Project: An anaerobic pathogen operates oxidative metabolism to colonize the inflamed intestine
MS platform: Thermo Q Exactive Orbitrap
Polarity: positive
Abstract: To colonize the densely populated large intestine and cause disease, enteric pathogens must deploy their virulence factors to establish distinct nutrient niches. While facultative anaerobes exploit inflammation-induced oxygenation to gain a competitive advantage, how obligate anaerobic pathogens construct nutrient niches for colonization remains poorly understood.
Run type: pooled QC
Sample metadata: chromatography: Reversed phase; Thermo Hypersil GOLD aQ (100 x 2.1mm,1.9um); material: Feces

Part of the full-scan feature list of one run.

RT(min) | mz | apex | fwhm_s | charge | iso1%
12.11 | 596.5177 | 2.3e6 | 3 | - | -
12.11 | 596.7182 | 1.9e6 | 2 | - | -
12.11 | 591.3178 | 3.0e6 | 3 | 1 | 38
12.11 | 874.2181 | 8.2e5 | 2 | - | -
12.12 | 1048.6171 | 1.5e6 | 4 | 1 | 61
12.12 | 1040.6055 | 8.1e5 | 3 | 2 | 64
12.12 | 133.3292 | 8.0e5 | 4 | - | -
12.13 | 118.0861 | 2.5e6 | 3 | - | -
12.13 | 462.2672 | 1.8e6 | 4 | - | -
12.13 | 538.2808 | 3.2e6 | 6 | 1 | 30
12.14 | 536.3247 | 1.5e6 | 4 | - | -
12.14 | 587.2865 | 2.2e6 | 2 | 1 | 29
12.15 | 83.0608 | 1.8e6 | 4 | - | -
12.17 | 118.0862 | 2.2e6 | 5 | - | -
12.17 | 589.3021 | 2.0e6 | 2 | 1 | 35
12.17 | 83.0609 | 1.4e6 | 6 | - | -
12.21 | 118.0862 | 2.0e6 | 2 | - | -
12.22 | 363.1947 | 1.7e6 | 3 | 1 | 16
12.23 | 591.3178 | 7.1e6 | 2 | 1 | 36
12.24 | 118.0862 | 2.1e6 | 1 | - | -
12.26 | 589.3021 | 4.4e6 | 2 | 1 | 35
12.28 | 118.0861 | 2.0e6 | 2 | - | -
12.31 | 336.2532 | 9.2e5 | 3 | 1 | 23
12.32 | 118.0861 | 2.1e6 | 3 | - | -
12.32 | 559.8159 | 1.0e6 | 3 | 2 | 68
12.32 | 406.2951 | 8.1e5 | 2 | 1 | 26
12.34 | 532.2939 | 2.0e6 | 2 | 1 | 28
12.34 | 549.3204 | 9.9e5 | 2 | 1 | 29
12.37 | 118.0861 | 2.0e6 | 2 | - | -
12.37 | 363.1946 | 1.3e6 | 3 | 1 | 17
12.37 | 83.0609 | 1.3e6 | 11 | - | -
12.43 | 118.0861 | 2.1e6 | 3 | - | -
12.44 | 804.7139 | 2.0e6 | 2 | 3 | 121
12.44 | 496.2725 | 7.7e5 | 3 | 1 | 33
12.46 | 83.0609 | 1.4e6 | 12 | - | -
12.46 | 514.2833 | 5.6e6 | 4 | 1 | 29
12.46 | 536.2651 | 1.1e6 | 4 | 1 | 30
12.50 | 118.0862 | 2.1e6 | 2 | - | -
12.51 | 273.0757 | 1.7e6 | 3 | 1 | 17
12.52 | 118.0862 | 2.1e6 | 1 | - | -
12.52 | 695.3782 | 1.6e6 | 3 | 1 | 34
12.55 | 419.1609 | 1.2e6 | 3 | 1 | 20
12.56 | 397.1791 | 3.8e6 | 3 | 1 | 19
12.56 | 489.3071 | 2.2e6 | 3 | 1 | 31
12.56 | 267.1161 | 1.1e6 | 3 | 1 | 14
12.57 | 118.0861 | 2.1e6 | 2 | - | -
12.58 | 966.0874 | 1.2e6 | 3 | 2 | 107
12.58 | 517.3306 | 1.0e6 | 2 | 1 | 29
12.61 | 442.3162 | 2.1e6 | 2 | 1 | 26
12.62 | 118.0861 | 2.1e6 | 2 | - | -
12.63 | 547.3047 | 1.5e6 | 3 | - | -
12.63 | 392.2177 | 8.0e5 | 3 | 1 | 20
12.64 | 531.3098 | 4.1e6 | 2 | 1 | 29
12.64 | 496.2726 | 1.7e6 | 2 | 1 | 27
12.64 | 514.2833 | 1.5e6 | 3 | 1 | 29
12.64 | 118.0861 | 2.2e6 | 2 | - | -
12.67 | 118.0861 | 2.3e6 | 3 | - | -
12.70 | 118.0861 | 2.1e6 | 1 | - | -
12.71 | 344.2794 | 2.3e6 | 3 | 1 | 20
12.71 | 230.1751 | 9.5e5 | 3 | 1 | 12
12.75 | 450.2961 | 8.8e5 | 3 | 1 | 26
12.79 | 118.0861 | 2.4e6 | 3 | - | -
12.79 | 83.0608 | 1.4e6 | 9 | - | -
12.80 | 118.0861 | 2.5e6 | 2 | - | -
12.82 | 118.0860 | 2.7e6 | 1 | - | -
12.83 | 118.0861 | 2.5e6 | 1 | - | -
12.83 | 83.0608 | 1.8e6 | 3 | - | -
12.84 | 597.2872 | 5.4e6 | 3 | 1 | 25
12.84 | 90.5262 | 7.6e5 | 24 | - | -
12.86 | 83.0608 | 1.5e6 | 3 | - | -
12.87 | 452.3117 | 6.3e6 | 2 | 1 | 25
12.87 | 344.2793 | 1.9e6 | 2 | 1 | 18
12.93 | 118.0861 | 2.3e6 | 4 | - | -
12.94 | 597.2873 | 1.3e6 | 3 | - | -
12.94 | 517.3306 | 8.6e5 | 3 | 1 | 31
12.96 | 84.0812 | 8.6e6 | 1 | - | -
12.96 | 216.1959 | 1.7e6 | 3 | 1 | 14
12.96 | 452.3117 | 7.6e5 | 3 | 1 | 25
12.99 | 959.5204 | 1.2e6 | 3 | 1 | 57
13.00 | 331.0810 | 5.2e6 | 3 | 1 | 17
13.00 | 118.0861 | 2.3e6 | 3 | - | -
13.01 | 118.0861 | 2.3e6 | 1 | - | -
13.02 | 546.3094 | 1.7e6 | 2 | 1 | 32
13.02 | 563.3359 | 1.7e6 | 2 | 1 | 31
13.03 | 84.0812 | 8.3e6 | 1 | - | -
13.03 | 118.0861 | 2.2e6 | 1 | - | -
13.05 | 83.0608 | 1.6e6 | 14 | - | -
13.05 | 118.0861 | 2.4e6 | 2 | - | -
13.06 | 514.2832 | 1.4e6 | 2 | 1 | 30
13.06 | 536.2651 | 9.2e5 | 3 | 1 | 26
13.07 | 118.0861 | 2.4e6 | 1 | - | -
13.07 | 494.2569 | 1.0e6 | 3 | 1 | 32
13.11 | 118.0861 | 2.4e6 | 2 | - | -
13.11 | 211.1328 | 7.4e6 | 2 | - | -
13.13 | 118.0861 | 2.5e6 | 2 | - | -
13.13 | 211.1328 | 8.6e6 | 1 | 1 | 14
13.13 | 90.5262 | 8.1e5 | 10 | - | -
13.14 | 516.2989 | 5.1e6 | 2 | 1 | 29
13.14 | 498.2882 | 4.4e6 | 2 | 1 | 28
13.14 | 480.2777 | 3.0e6 | 2 | 1 | 29
13.14 | 538.2807 | 1.7e6 | 3 | 1 | 28
13.16 | 118.0861 | 2.5e6 | 2 | - | -
13.16 | 464.2828 | 1.9e6 | 3 | 1 | 34
13.16 | 500.3038 | 1.6e6 | 4 | 1 | 30
13.17 | 517.3306 | 4.3e6 | 2 | 1 | 30
13.17 | 83.0608 | 1.9e6 | 2 | - | -
13.17 | 482.2934 | 1.4e6 | 3 | 1 | 27
13.18 | 118.0861 | 2.5e6 | 2 | - | -
13.19 | 521.3472 | 7.5e5 | 3 | 1 | 31
13.21 | 506.3475 | 8.3e5 | 3 | 1 | 28
13.21 | 118.0861 | 2.5e6 | 2 | - | -
13.24 | 480.2775 | 4.8e6 | 3 | 1 | 27
13.24 | 538.2804 | 3.3e6 | 4 | 1 | 26
13.24 | 1048.6163 | 3.1e6 | 2 | 1 | 61
13.24 | 462.2668 | 2.5e6 | 3 | 1 | 28
13.24 | 133.3291 | 9.8e5 | 3 | - | -
13.24 | 554.2451 | 7.7e5 | 3 | 1 | 31
13.25 | 83.0608 | 2.2e6 | 2 | 1 | 6
13.25 | 191.1641 | 1.2e6 | 4 | - | -
13.25 | 87.0808 | 7.7e5 | 17 | - | -
13.26 | 535.3049 | 1.1e6 | 2 | 1 | 27
13.28 | 118.0861 | 2.7e6 | 3 | - | -
13.29 | 118.0861 | 2.5e6 | 3 | - | -
13.32 | 211.1328 | 8.3e5 | 26 | - | -
13.35 | 504.2623 | 5.3e6 | 2 | 1 | 26
13.39 | 83.0608 | 1.6e6 | 7 | - | -
13.41 | 392.3003 | 1.6e6 | 3 | 1 | 24
13.41 | 329.2320 | 1.4e6 | 2 | 1 | 20
13.41 | 293.2109 | 1.1e6 | 3 | 1 | 23
13.41 | 369.2245 | 7.6e6 | 3 | 1 | 19
13.41 | 311.2215 | 2.7e6 | 2 | 1 | 20
13.42 | 118.0861 | 2.6e6 | 3 | - | -
13.44 | 529.2941 | 7.7e5 | 2 | 1 | 27
13.46 | 118.0861 | 2.5e6 | 3 | - | -
13.52 | 205.1435 | 7.8e5 | 2 | - | -
13.53 | 515.3149 | 8.8e5 | 2 | 1 | 28
13.53 | 118.0861 | 2.5e6 | 1 | - | -
13.54 | 482.2934 | 2.3e6 | 2 | 1 | 29
13.54 | 205.1435 | 1.2e6 | 2 | 1 | 11
13.54 | 464.2828 | 8.5e5 | 3 | 1 | 28
13.56 | 500.2488 | 2.4e6 | 3 | 1 | 26
13.56 | 118.0861 | 2.5e6 | 1 | - | -
13.56 | 90.5261 | 7.8e5 | 31 | - | -
13.56 | 83.0608 | 1.7e6 | 10 | - | -
13.58 | 118.0861 | 2.5e6 | 1 | - | -
13.58 | 487.3416 | 1.1e6 | 3 | 1 | 29
13.59 | 355.2627 | 1.9e6 | 2 | 1 | 27
13.59 | 373.2735 | 7.0e6 | 2 | 1 | 28
13.59 | 297.2423 | 5.4e6 | 2 | 1 | 19
13.59 | 315.2528 | 4.0e6 | 2 | 1 | 18
13.59 | 350.2898 | 3.7e6 | 2 | 1 | 20
13.59 | 279.2317 | 2.7e6 | 2 | 1 | 19
13.59 | 994.5221 | 1.3e6 | 2 | 1 | 56
13.59 | 413.2659 | 9.4e5 | 3 | 1 | 27
13.59 | 355.2452 | 7.8e6 | 3 | 1 | 20
13.59 | 426.3210 | 2.7e6 | 2 | 1 | 24
13.59 | 378.3211 | 2.6e6 | 3 | 1 | 19
13.59 | 957.5048 | 1.4e6 | 2 | 1 | 58
13.59 | 391.2839 | 8.7e5 | 3 | 1 | 28
13.60 | 214.1801 | 1.2e6 | 2 | - | -
13.60 | 562.3042 | 8.4e5 | 2 | 1 | 30
13.62 | 83.0608 | 1.9e6 | 7 | - | -
13.62 | 74.0964 | 8.3e5 | 26 | - | -
13.63 | 226.1801 | 6.4e6 | 3 | 1 | 15
13.63 | 289.2484 | 2.5e6 | 3 | 1 | 17
13.63 | 266.1725 | 2.2e6 | 3 | 1 | 14
13.66 | 515.3148 | 1.9e6 | 3 | 1 | 27
13.66 | 214.1801 | 1.6e6 | 7 | 1 | 12
13.68 | 857.4470 | 1.0e6 | 3 | 2 | 109
13.73 | 84.0812 | 8.7e6 | 1 | - | -
13.74 | 118.0862 | 2.5e6 | 1 | - | -
13.75 | 246.2427 | 1.5e6 | 3 | 1 | 15
13.77 | 118.0862 | 2.4e6 | 1 | - | -
13.79 | 193.1587 | 1.6e6 | 4 | 1 | 14
13.80 | 83.0608 | 1.6e6 | 6 | - | -
13.81 | 259.0964 | 9.7e5 | 3 | 1 | 15
13.81 | 118.0861 | 2.6e6 | 1 | - | -
13.81 | 320.2429 | 9.3e5 | 2 | 1 | 16
13.81 | 564.3198 | 8.7e5 | 3 | 1 | 29
13.83 | 353.2295 | 1.3e6 | 3 | 1 | 19
13.84 | 348.2741 | 4.4e6 | 3 | 1 | 19
13.84 | 376.3054 | 7.8e5 | 3 | 1 | 19
13.85 | 83.0608 | 1.7e6 | 5 | - | -
13.89 | 589.1638 | 1.2e6 | 3 | 1 | 31
13.89 | 503.3363 | 8.1e5 | 2 | 1 | 34
13.90 | 426.3210 | 2.0e6 | 4 | 1 | 23
13.90 | 520.3631 | 1.1e6 | 3 | 1 | 30
13.90 | 118.0861 | 2.6e6 | 1 | - | -
13.92 | 262.2375 | 1.6e6 | 3 | 1 | 15
13.93 | 391.2839 | 6.7e6 | 2 | 1 | 26
13.93 | 431.2765 | 4.0e6 | 2 | 1 | 25
13.93 | 83.0608 | 1.7e6 | 3 | - | -
13.93 | 480.2775 | 9.7e5 | 2 | 1 | 30
13.93 | 472.3031 | 7.6e5 | 2 | 1 | 34
13.93 | 817.5817 | 6.6e6 | 2 | 1 | 53
13.93 | 355.2628 | 6.1e6 | 2 | 1 | 27
13.93 | 839.5636 | 4.1e6 | 2 | 1 | 54
13.95 | 118.0861 | 2.8e6 | 4 | 1 | 7
13.95 | 269.0806 | 1.4e6 | 3 | 1 | 20
13.99 | 84.0812 | 8.7e6 | 2 | - | -
